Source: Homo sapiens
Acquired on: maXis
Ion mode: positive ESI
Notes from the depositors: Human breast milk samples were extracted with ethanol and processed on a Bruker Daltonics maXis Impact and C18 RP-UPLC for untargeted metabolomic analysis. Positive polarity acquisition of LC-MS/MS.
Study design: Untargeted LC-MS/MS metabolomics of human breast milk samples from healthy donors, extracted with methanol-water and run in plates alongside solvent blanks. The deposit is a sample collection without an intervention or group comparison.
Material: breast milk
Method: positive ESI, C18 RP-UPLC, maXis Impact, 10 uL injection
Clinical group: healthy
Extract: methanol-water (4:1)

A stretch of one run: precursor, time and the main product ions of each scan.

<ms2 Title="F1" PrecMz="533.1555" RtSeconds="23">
<masses>362.0965 353.0914 272.0653 191.0381 263.0589 200.0439 281.0722 182.0329 321.0496 279.0387 344.0862 332.0856 363.0972 261.0304 363.0581 161.0293 254.0550 381.0720 242.0517 323.0828 364.0955 209.0515</masses>
<heights>999 481 390 338 225 221 199 176 156 115 90 72 70 70 53 52 45 38 36 32 31 31</heights>
</ms2>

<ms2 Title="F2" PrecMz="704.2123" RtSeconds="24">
<masses>365.1055 362.0965 163.0599 366.1094 145.0495 353.0904 325.1130</masses>
<heights>999 318 118 69 52 48 45</heights>
</ms2>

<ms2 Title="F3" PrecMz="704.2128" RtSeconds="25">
<masses>365.1051 362.0967 163.0601 366.1089 325.1124 145.0489 353.0914 272.0656</masses>
<heights>999 300 143 74 48 44 43 34</heights>
</ms2>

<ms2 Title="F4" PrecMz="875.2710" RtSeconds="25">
<masses>362.0968 533.1512 363.1006 533.6556 353.0907</masses>
<heights>999 130 68 59 39</heights>
</ms2>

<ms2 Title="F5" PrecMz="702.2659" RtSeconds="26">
<masses>362.0967 163.0597 145.0500 325.1124 353.0910 365.1065 272.0651 281.0702 343.1242 127.0389 363.0988</masses>
<heights>999 462 165 150 145 133 97 65 62 49 48</heights>
</ms2>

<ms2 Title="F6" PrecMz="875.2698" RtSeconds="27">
<masses>362.0964 533.1529 363.0994 533.6583 353.0915</masses>
<heights>999 108 70 41 32</heights>
</ms2>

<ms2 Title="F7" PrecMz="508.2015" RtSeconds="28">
<masses>120.0807 166.0852 365.1039 167.0901 149.0591 131.0488 121.0838 145.0509 163.0583 138.0557</masses>
<heights>999 745 146 60 47 36 34 34 31 31</heights>
</ms2>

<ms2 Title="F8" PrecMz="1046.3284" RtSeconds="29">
<masses>362.0965 533.1551 533.6571 365.1057 363.0989 534.1602 325.1154 163.0598 343.1226</masses>
<heights>999 439 175 156 102 76 51 45 38</heights>
</ms2>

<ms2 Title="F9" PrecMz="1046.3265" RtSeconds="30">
<masses>362.0966 533.1550 533.6565 365.1057 363.0992 534.1583 325.1145 534.6595 343.1228</masses>
<heights>999 404 143 132 114 62 47 36 32</heights>
</ms2>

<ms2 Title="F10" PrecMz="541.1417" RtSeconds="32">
<masses>277.0009 397.0385 379.0372 337.0248 295.0105 216.9810 234.9885 361.0786 278.0005 258.9835 279.0069 280.0493 163.0601 349.0214 289.0018 365.0993 352.0763 398.0422 172.9701 186.9671 380.0411 377.0310 456.0601 272.0501 302.0090 319.0353 127.0364 289.0498 338.0222 201.0190 91.0378 381.0349 97.0312 148.0087 271.0483 415.0434</masses>
<heights>999 705 421 296 251 222 204 164 160 152 148 148 118 116 114 102 101 101 99 98 97 96 94 91 91 90 87 87 85 83 81 80 79 79 79 77</heights>
</ms2>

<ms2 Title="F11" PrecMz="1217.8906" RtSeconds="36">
<masses>362.0967 533.1537 533.6584 365.1064 363.0986 704.2083 360.1485 343.1225 325.1136 704.7051 364.0919 534.6609 876.2892 702.2216</masses>
<heights>999 494 219 164 137 68 64 61 36 36 35 35 33 32</heights>
</ms2>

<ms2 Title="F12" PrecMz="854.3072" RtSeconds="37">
<masses>511.1634 204.0865 512.1737 168.0683 138.0546 366.1405 186.0759 365.1045 513.1660 514.1902</masses>
<heights>999 363 223 167 124 86 77 63 43 30</heights>
</ms2>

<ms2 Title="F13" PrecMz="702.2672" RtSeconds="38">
<masses>362.0978 163.0595 353.0924 145.0496 365.1059 325.1146 272.0686 363.0999 281.0716 263.0608</masses>
<heights>999 360 171 148 128 116 73 60 60 49</heights>
</ms2>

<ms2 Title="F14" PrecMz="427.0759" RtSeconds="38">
<masses>279.0381 261.0287 177.0047 321.0490 158.9945 219.0237 297.0473 207.0137 237.0304 201.0061 262.0276 170.9944 185.0088 189.0089 161.0221 195.0124 182.9949 307.0222 146.0210 195.0335 202.0074 276.0073 280.8860 115.0214 203.0220 124.9866 225.0157 263.0585 371.9097 137.0123 248.0615 321.1966 307.0483 323.1371 179.0162</masses>
<heights>999 378 181 151 137 134 133 120 103 92 80 79 78 74 71 64 58 58 56 54 53 50 50 48 47 46 46 45 43 40 40 40 39 38 37</heights>
</ms2>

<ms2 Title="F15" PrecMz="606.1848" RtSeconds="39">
<masses>362.0941 353.0879 272.0686 264.0667 281.0723 365.1098 333.0522 363.0989 266.0646 261.0333 273.0690 408.0526 182.0316 483.0965 279.0368 561.3394 200.0455 311.1482 255.0558 276.9933 191.0384 364.0872 270.0272 367.1341 495.1053 406.1333 265.0674 267.1204 323.0558 170.0399 469.1009 321.0567</masses>
<heights>999 360 254 253 228 132 119 113 96 90 75 75 72 72 67 66 64 64 62 61 59 57 56 56 54 54 52 52 51 51 50 48</heights>
</ms2>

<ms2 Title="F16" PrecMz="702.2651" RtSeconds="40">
<masses>362.0974 163.0604 353.0909 365.1053 145.0499 325.1109 272.0648 281.0705 363.0952 343.1248</masses>
<heights>999 350 168 153 141 133 111 87 71 58</heights>
</ms2>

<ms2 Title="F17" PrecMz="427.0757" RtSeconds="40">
<masses>279.0404 261.0276 170.9958 189.0064 191.0381 207.0180 201.0054 185.0106 237.0324 161.0114 297.0532 98.9724 179.0414 184.0828 262.0355 231.0167 141.0053 281.0288 186.0137 280.0479 152.9807 198.0117 110.0664 217.0322 362.0934 305.0210 322.0466 158.9970 124.9897 307.0266 194.9979 288.9911 363.0628 204.0874 221.0182 363.1013</masses>
<heights>999 433 221 217 147 141 138 136 119 113 111 100 99 96 93 80 76 75 73 69 68 66 64 64 63 59 59 58 55 54 53 52 52 52 51 51</heights>
</ms2>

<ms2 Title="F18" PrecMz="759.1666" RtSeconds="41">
<masses>483.1023 279.0390 321.0522 435.0575 603.1425 417.0439 261.0251 437.0656 419.0534 604.1486 418.0467 280.0410 322.0509 485.1382 485.0976 365.0958 484.1041 436.0577 511.0807 725.1763 393.0539 366.1123 561.1703 219.0132 297.0569 513.1093 482.3087 519.6716 483.0336 411.0016 543.0316 605.1307 183.0154 367.0211 163.0612 543.1215</masses>
<heights>999 627 565 520 486 335 257 162 159 156 147 137 129 107 96 93 93 76 75 73 70 69 67 61 58 58 56 56 54 51 50 49 48 48 47 47</heights>
</ms2>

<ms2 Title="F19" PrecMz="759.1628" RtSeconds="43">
<masses>483.0986 321.0521 435.0614 603.1425 279.0380 417.0438 419.0477 437.0544 604.1532 484.1024 393.0747 261.0256 485.1038 543.1266 297.0510 436.0686 444.0803 261.0815 630.0688 207.0169 421.0582 219.0301 327.0169 262.0331 435.6519 304.0049 347.9628 280.0440 419.0872 435.1333 441.0914 527.0761 366.1359 213.0169 432.0078 416.8914</masses>
<heights>999 733 552 509 367 360 270 217 185 184 172 148 136 126 105 103 103 94 82 76 72 72 71 70 69 68 65 64 63 62 61 61 60 57 56 56</heights>
</ms2>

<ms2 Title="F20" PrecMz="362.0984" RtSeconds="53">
<masses>182.0329 145.0517 200.0412 161.0328 347.0892 170.9924 116.9858 158.9955 201.0123 147.0291 321.0521 98.9790 267.9885 219.0154 164.0768 189.0086 85.0287 163.0786 213.9996 146.0542 179.0198 353.9730 105.0314 191.0040 281.0680 97.0297 101.0198 271.9489 292.9221 163.0565 191.0356 322.0595 209.0155 207.0172 287.9462 247.0824</masses>
<heights>999 943 817 671 507 442 433 421 418 414 408 393 380 374 365 365 346 346 331 325 315 306 300 300 300 281 281 278 272 269 260 257 250 247 247 241</heights>
</ms2>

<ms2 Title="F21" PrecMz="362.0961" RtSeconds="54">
<masses>182.0319 105.0370 261.0298 97.0274 116.0410 149.0143 168.9757 191.0420 213.9927 218.0049 163.0703 226.0264 212.0204 189.0107 129.0208 272.0862 217.8721 331.2093 203.0266 211.0681 197.1281 170.9904 283.0303</masses>
<heights>999 800 691 530 476 445 445 390 387 366 352 352 346 342 329 311 308 304 301 291 274 270 270</heights>
</ms2>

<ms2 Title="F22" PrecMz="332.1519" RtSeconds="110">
<masses>149.0591 105.0354 150.0629 165.0454 295.1837 142.9366 198.0048 240.9899 232.0232 207.8808 323.9226 226.9560</masses>
<heights>999 238 139 109 79 74 67 64 61 57 56 53</heights>
</ms2>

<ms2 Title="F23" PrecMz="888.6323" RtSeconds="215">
<masses>286.1757 183.1495 211.1448 287.1814 191.1180 219.1151 120.0818 212.1546 189.1253 240.0951 385.2468 337.1025 477.1961 778.7523 845.3753 387.1848 599.3849 130.1113 886.0663 184.1474 324.6739 259.0948 485.2274 369.2137 388.2063 514.1779 650.6293 154.0806 708.7238 850.6232</masses>
<heights>999 371 262 197 155 145 124 106 74 72 70 67 63 58 57 55 52 48 48 46 45 44 44 43 41 41 41 40 40 40</heights>
</ms2>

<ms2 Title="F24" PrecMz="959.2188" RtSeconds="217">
<masses>286.1766 211.1431 183.1486 287.1793 858.9130 858.4027 858.6590 184.1548 385.2424 189.1245 197.1281 763.3474 825.6031 826.1454 86.0980</masses>
<heights>999 315 235 172 72 56 48 45 42 41 38 36 35 33 32</heights>
</ms2>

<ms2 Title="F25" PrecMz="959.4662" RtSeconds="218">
<masses>286.1761 211.1443 183.1497 287.1783 858.4065 189.1214 143.1156 171.1128 859.4034 858.9026 830.6375 735.0815 887.6780</masses>
<heights>999 245 208 129 66 60 59 53 48 43 35 35 31</heights>
</ms2>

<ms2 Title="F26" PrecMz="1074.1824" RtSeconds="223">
<masses>286.1756 211.1428 287.1793 183.1521 940.0868 189.1280 940.4393 979.7973 979.1374 288.1833 939.7969 979.4505 946.4512 184.1493 658.2819 896.3854 846.3802 210.0457 897.0476 902.0718 941.0654 869.0649 1074.1827 824.3861 903.8624 1026.2483 270.1376 874.4012 973.1540 385.2391 774.6589 806.6914 636.8135 845.7130</masses>
<heights>999 170 121 114 68 66 64 55 52 51 50 47 47 46 45 41 41 40 40 38 38 36 35 34 34 34 33 33 33 32 32 31 31 30</heights>
</ms2>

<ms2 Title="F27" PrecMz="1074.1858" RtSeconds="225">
<masses>286.1769 211.1418 183.1445 287.1830 978.7916 189.1210 1049.8563 868.3975 84.0793 940.7926 504.8063 824.8167 946.0813 472.7503 731.3400 667.7969 845.7079 1002.8223 895.4460 215.0982 869.0298 322.1705 217.0797 385.2407 760.9307 909.0167 979.1130 769.3098 874.3976 940.4351 845.4349 969.7881 1011.5449 941.1191 979.1813 302.1760</masses>
<heights>999 276 200 138 132 116 77 72 68 66 65 64 63 62 62 61 60 60 60 58 58 58 57 57 54 53 52 51 51 50 49 48 48 47 47 46</heights>
</ms2>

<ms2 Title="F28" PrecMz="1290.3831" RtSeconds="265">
<masses>1290.3958 608.3806 325.1935 721.4732 763.4265 1044.5907 834.5391 424.2579 138.0527 729.4343 495.2926 1118.6348 834.4402 1200.1937 171.1042 622.4170 282.1928 366.1352 98.0644 567.3007 623.3130 86.0986 1045.5824 296.2057 764.4044 200.1053 101.0696 765.3968 186.0762 313.2179 1162.6117 1255.1296 326.1839 552.3260 722.4584 818.5446</masses>
<heights>999 278 198 165 164 160 159 158 120 120 111 109 106 105 103 101 100 95 93 90 90 88 88 87 87 85 85 83 82 82 81 81 81 80 79 79</heights>
</ms2>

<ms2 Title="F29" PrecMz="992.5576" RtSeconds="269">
<masses>197.1289 280.1688 426.2351 169.1326 448.2344 862.4769 282.1859 572.3260 721.4627 603.3473 396.2209 261.1226 252.1091 729.4037 509.3090 183.1504 622.3895 325.1838 572.8345 205.1176 230.1130 298.1796 136.0763 538.8267 691.3452 608.3759 110.0688 495.2870 659.3567 211.1431 785.4459 784.9346 835.5410 365.2079 948.5613 470.2711</masses>
<heights>999 705 556 473 466 419 411 407 403 398 374 372 371 361 355 353 340 335 330 299 295 295 292 290 289 282 280 272 257 246 231 227 226 220 220 220</heights>
</ms2>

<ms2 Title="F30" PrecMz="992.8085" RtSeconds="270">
<masses>197.1285 169.1328 280.1653 325.1874 721.4598 572.3297 396.2254 862.4745 205.1175 230.1126 426.2404 729.4028 252.1109 136.0752 509.3058 298.1750 572.8296 603.3462 448.2267 933.5097 183.1484 495.2916 211.1445 603.8498 365.2041 608.3802 863.4759 470.2793 282.1785 834.5461 660.3926 934.5233 666.3532 622.3860 722.4641 299.1747</masses>
<heights>999 897 819 778 744 718 686 660 631 598 591 560 547 506 505 502 486 470 460 458 437 424 407 394 388 376 345 341 323 312 311 306 302 294 289 281</heights>
</ms2>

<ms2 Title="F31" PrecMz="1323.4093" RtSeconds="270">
<masses>1323.4152 396.2227 608.3751 495.2926 197.1254 325.1878 721.4567 366.1394 835.5467 425.2500 467.2934 424.2584 1076.6451 863.4816 397.2262 211.1439 168.0616 509.3175 496.2984 1154.6228 609.3895 622.3768 296.1924 1062.1232 1144.6216 1268.6974 735.4794 957.4047 580.4012 398.2794 1118.1428 372.1448 200.1051 580.3701 948.5947 1119.6315</masses>
<heights>999 210 209 199 173 162 159 111 92 89 86 85 84 82 79 77 74 74 73 73 72 69 66 66 64 64 63 63 62 61 61 60 59 59 56 55</heights>
</ms2>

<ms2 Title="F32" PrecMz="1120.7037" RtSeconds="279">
<masses>226.1195 268.1707 183.1469 367.2353 211.1432 245.1266 1037.5376 566.3304 578.3022 410.2446 261.1241 340.1592 169.0962 677.3888 776.4680 318.1420 436.2544 344.2001 437.2152 480.3132 120.0816 453.2390 889.5535 136.0744 1030.5278 324.2271 454.2492 1038.0535 411.2349 473.2370 217.1303 198.1264 683.3845 233.1221 1054.2635 465.2196</masses>
<heights>999 605 550 527 521 475 468 445 417 397 386 383 356 344 338 301 298 293 277 276 275 261 255 253 246 245 234 234 225 219 218 215 214 212 211 208</heights>
</ms2>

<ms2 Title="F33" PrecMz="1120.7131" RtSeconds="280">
<masses>226.1180 410.2393 566.3242 453.2472 211.1458 340.1622 183.1464 473.2363 318.1449 268.1671 437.2151 1037.5405 1038.0531 367.2307 368.2307 217.1340 465.2105 136.0758 169.0954 310.2198 227.1030 578.2974 324.2270 282.1744 776.4595 460.2130 549.3538 408.2651 889.5554 380.1972 312.1686 925.5018 198.1241 411.2288 677.4003 960.5278</masses>
<heights>999 595 533 469 465 430 414 409 400 388 366 327 321 319 266 248 247 230 220 219 216 198 198 189 175 160 158 158 153 151 145 144 142 141 138 137</heights>
</ms2>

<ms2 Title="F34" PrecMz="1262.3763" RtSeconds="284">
<masses>226.1195 1072.0549 410.2363 1072.5544 211.1405 367.2337 268.1645 453.2458 169.0963 566.3236 480.3220 473.2409 1071.5582 245.1330 183.1499 318.1411 1073.0568 578.3080 233.1273 465.2152 261.1228 310.2141 437.2149 683.3750 344.1961 974.4962 549.2943 973.9913 973.4860 282.1813 1023.5482 227.1185 523.3214 788.4261 975.5554 436.2556</masses>
<heights>999 805 634 630 614 563 514 452 432 429 418 399 391 363 358 351 341 337 330 294 288 281 277 264 262 243 236 234 227 224 216 210 210 197 197 197</heights>
</ms2>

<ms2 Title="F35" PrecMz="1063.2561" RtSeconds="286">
<masses>345.1774 226.1172 211.1473 436.2686 346.1839 856.0276 437.2626 101.0694 230.1077 91.0424 227.1219 697.3480 327.1669 555.3201 970.8398 233.1292 136.0714 1025.7865 845.8044 1028.3104 332.9732 525.4042 84.0445 644.1046 678.8631 939.0818 337.1059 577.3061 459.2226 356.1968 318.1496 584.0133 218.1416 257.1241 481.3329 195.0805</masses>
<heights>999 420 126 122 119 119 106 103 102 101 93 93 90 80 76 75 74 73 73 73 71 70 69 68 66 65 63 63 62 62 59 59 57 57 57 56</heights>
</ms2>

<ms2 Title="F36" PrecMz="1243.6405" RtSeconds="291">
<masses>268.1642 226.1169 410.2351 340.1593 318.1482 566.3275 584.3056 211.1430 682.3708 1168.6055 453.2451 465.2135 776.4669 889.5597 584.8124 578.2988 183.1478 367.2325 1167.6080 227.1228 682.8646 677.3947 473.2368 244.1632 683.3706 523.3220 890.5496 1126.8687 550.3079 261.1217 437.2217 567.3302 975.5552 846.4440 344.1945 621.8572</masses>
<heights>999 739 572 565 551 547 518 500 492 442 441 427 422 418 405 405 398 378 377 377 369 365 360 353 334 331 324 324 311 311 301 297 293 286 272 271</heights>
</ms2>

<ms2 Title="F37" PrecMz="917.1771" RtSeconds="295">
<masses>226.1181 211.1455 183.1479 624.3658 323.1709 198.1221 578.2964 245.1250 226.1547 629.3325 354.1773 436.2524 217.1305 339.2032 360.2020 325.1853 130.0650 729.4127 337.1419 470.2449 341.1470 421.2812 361.2092 785.4525 410.2349 197.1266 209.0885 171.1116 295.1769 473.2433 534.3604 712.4015 697.4285 625.3754 890.5281 806.4190</masses>
<heights>999 526 405 347 303 264 239 228 196 194 191 180 179 178 178 167 163 159 155 150 142 142 141 137 136 134 133 133 132 130 129 129 127 124 121 120</heights>
</ms2>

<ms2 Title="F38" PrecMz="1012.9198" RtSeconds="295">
<masses>226.1181 211.1418 183.1513 198.1244 598.2997 340.1585 115.0837 169.1309 470.2477 168.0690 261.1220 453.2451 323.1655 169.0947 422.2438 410.2412 716.3522 507.2226 252.1098 777.4557 624.3718 697.3745 212.1415 197.1261 138.0522 227.1158 578.2989 436.2473 339.2016 566.3217 240.0948 698.3465 441.2461 324.2240 564.3079 110.0719</masses>
<heights>999 320 256 206 179 179 172 154 150 150 136 136 133 129 129 125 122 118 117 117 112 110 109 108 107 107 104 101 100 99 98 96 96 93 93 91</heights>
</ms2>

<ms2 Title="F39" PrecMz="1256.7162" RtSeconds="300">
<masses>226.1186 211.1442 453.2423 268.1642 436.2525 217.1332 1143.6274 183.1474 578.2896 169.1331 480.3139 624.3705 323.1654 473.2318 344.2007 169.0975 208.1084 437.2556 245.1264 212.1434 327.1667 410.2350 511.2870 318.1495 198.1190 354.1751 625.3685 382.2521 437.2198 340.1671 1059.6079 324.2270 408.2628 367.2313 197.1255 233.1269</masses>
<heights>999 510 364 346 310 301 247 232 232 228 225 201 195 194 191 188 179 177 169 168 160 156 153 145 143 143 141 140 135 133 132 125 125 123 122 122</heights>
</ms2>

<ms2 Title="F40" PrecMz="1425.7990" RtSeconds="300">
<masses>226.1177 436.2529 183.1490 624.3671 437.2551 511.2899 1190.6685 1190.4160 640.3746 211.1448 598.2982 1190.1641 323.1716 1059.6189 697.3666 327.1655 1190.9016 408.2592 198.1230 1189.9150 1165.6595 1015.8251 309.1537 440.2463 110.0723 862.4780 356.1888 129.1011 470.2430 1191.1793 325.1870 946.5344 1060.6219 640.8805 1133.6210 1143.6407</masses>
<heights>999 655 325 252 250 228 221 217 216 202 194 184 182 167 143 139 136 133 130 128 122 121 120 118 117 114 108 106 105 101 99 98 94 92 92 89</heights>
</ms2>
